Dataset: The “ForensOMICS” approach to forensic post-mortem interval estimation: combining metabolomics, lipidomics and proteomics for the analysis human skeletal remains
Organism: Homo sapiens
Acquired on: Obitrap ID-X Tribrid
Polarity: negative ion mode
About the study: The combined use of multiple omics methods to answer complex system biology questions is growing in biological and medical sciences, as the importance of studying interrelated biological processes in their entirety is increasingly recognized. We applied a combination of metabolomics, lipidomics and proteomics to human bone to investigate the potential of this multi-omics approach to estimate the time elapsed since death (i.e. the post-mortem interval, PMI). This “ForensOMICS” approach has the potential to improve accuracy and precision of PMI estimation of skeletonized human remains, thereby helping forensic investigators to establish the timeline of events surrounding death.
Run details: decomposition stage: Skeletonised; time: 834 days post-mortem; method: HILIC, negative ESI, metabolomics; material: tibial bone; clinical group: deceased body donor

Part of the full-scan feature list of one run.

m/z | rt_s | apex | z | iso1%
477.323 | 170 | 8.6e4 | - | -
805.619 | 170 | 8.0e4 | - | -
359.260 | 170 | 5.8e4 | - | -
778.510 | 170 | 5.6e4 | - | -
470.358 | 170 | 5.3e4 | - | -
507.320 | 170 | 4.6e4 | - | -
551.466 | 170 | 4.6e4 | - | -
586.357 | 170 | 4.2e4 | - | -
559.305 | 170 | 3.8e4 | - | -
718.363 | 170 | 3.8e4 | - | -
791.416 | 170 | 3.6e4 | - | -
765.576 | 170 | 3.5e4 | - | -
687.430 | 170 | 3.4e4 | - | -
436.352 | 170 | 3.3e4 | - | -
371.235 | 170 | 3.0e4 | - | -
611.436 | 170 | 2.9e4 | - | -
440.283 | 171 | 1.6e5 | - | -
567.410 | 171 | 1.5e5 | 1 | 40
772.483 | 171 | 7.3e4 | - | -
614.524 | 171 | 1.2e5 | - | -
580.528 | 171 | 1.0e5 | 1 | 49
600.373 | 171 | 1.0e5 | - | -
618.351 | 171 | 8.3e4 | - | -
469.126 | 171 | 6.0e4 | - | -
497.278 | 171 | 4.8e4 | - | -
464.833 | 171 | 4.2e4 | - | -
482.287 | 171 | 4.1e4 | - | -
468.895 | 171 | 3.7e4 | - | -
368.258 | 171 | 3.5e4 | - | -
776.181 | 171 | 3.4e4 | 1 | 69
379.920 | 171 | 3.1e4 | - | -
536.882 | 171 | 2.9e4 | - | -
749.516 | 171 | 2.9e4 | - | -
451.308 | 172 | 1.5e5 | - | -
421.283 | 172 | 1.4e5 | - | -
653.461 | 172 | 1.3e5 | 1 | 54
660.398 | 172 | 1.2e5 | - | -
683.450 | 172 | 8.2e4 | 1 | 54
411.268 | 172 | 7.5e4 | - | -
536.197 | 172 | 7.2e4 | 1 | 47
441.280 | 172 | 6.9e4 | - | -
583.213 | 172 | 6.1e4 | - | -
606.321 | 172 | 6.0e4 | 1 | 40
764.576 | 172 | 5.9e4 | - | -
383.351 | 172 | 5.9e4 | - | -
489.321 | 172 | 5.2e4 | - | -
596.400 | 172 | 4.7e4 | - | -
381.335 | 172 | 4.3e4 | - | -
1023.576 | 172 | 4.1e4 | 1 | 50
431.190 | 172 | 3.9e4 | - | -
499.348 | 172 | 3.9e4 | - | -
751.530 | 172 | 3.7e4 | - | -
519.388 | 172 | 3.7e4 | - | -
775.180 | 172 | 3.5e4 | - | -
390.901 | 172 | 3.3e4 | - | -
472.328 | 172 | 3.3e4 | - | -
578.512 | 172 | 3.1e4 | - | -
632.490 | 172 | 3.1e4 | - | -
605.471 | 172 | 2.8e4 | - | -
516.388 | 172 | 2.8e4 | - | -
440.355 | 172 | 2.7e4 | - | -
731.438 | 173 | 8.4e4 | - | -
438.287 | 173 | 6.4e4 | - | -
557.382 | 173 | 6.4e4 | - | -
369.084 | 173 | 5.8e4 | - | -
532.279 | 173 | 5.1e4 | - | -
561.301 | 173 | 4.7e4 | - | -
361.269 | 173 | 4.4e4 | - | -
615.166 | 173 | 4.2e4 | - | -
620.409 | 173 | 4.0e4 | - | -
497.315 | 173 | 2.8e4 | - | -
604.459 | 173 | 3.9e4 | - | -
584.400 | 174 | 4.8e4 | - | -
713.472 | 174 | 3.6e4 | - | -
730.436 | 174 | 1.4e5 | - | -
998.650 | 174 | 1.0e5 | 1 | 57
688.389 | 174 | 5.9e4 | 1 | 61
615.521 | 174 | 5.3e4 | - | -
1051.677 | 174 | 4.9e4 | 1 | 73
495.151 | 174 | 4.4e4 | - | -
686.427 | 174 | 4.4e4 | - | -
650.366 | 174 | 4.4e4 | 1 | 45
586.324 | 174 | 3.0e4 | - | -
525.311 | 174 | 2.7e4 | - | -
563.502 | 175 | 1.4e5 | 1 | 45
727.607 | 175 | 1.2e5 | 1 | 39
360.266 | 175 | 8.2e4 | - | -
356.258 | 175 | 7.1e4 | - | -
606.438 | 175 | 7.0e4 | 1 | 53
573.061 | 175 | 6.2e4 | - | -
590.279 | 175 | 5.3e4 | - | -
571.064 | 175 | 5.1e4 | - | -
685.560 | 175 | 4.9e4 | 1 | 55
366.278 | 175 | 4.8e4 | - | -
580.384 | 175 | 4.6e4 | - | -
379.177 | 175 | 4.5e4 | - | -
793.524 | 175 | 4.0e4 | - | -
373.043 | 175 | 3.9e4 | - | -
575.058 | 175 | 3.8e4 | - | -
567.086 | 175 | 3.6e4 | 1 | 41
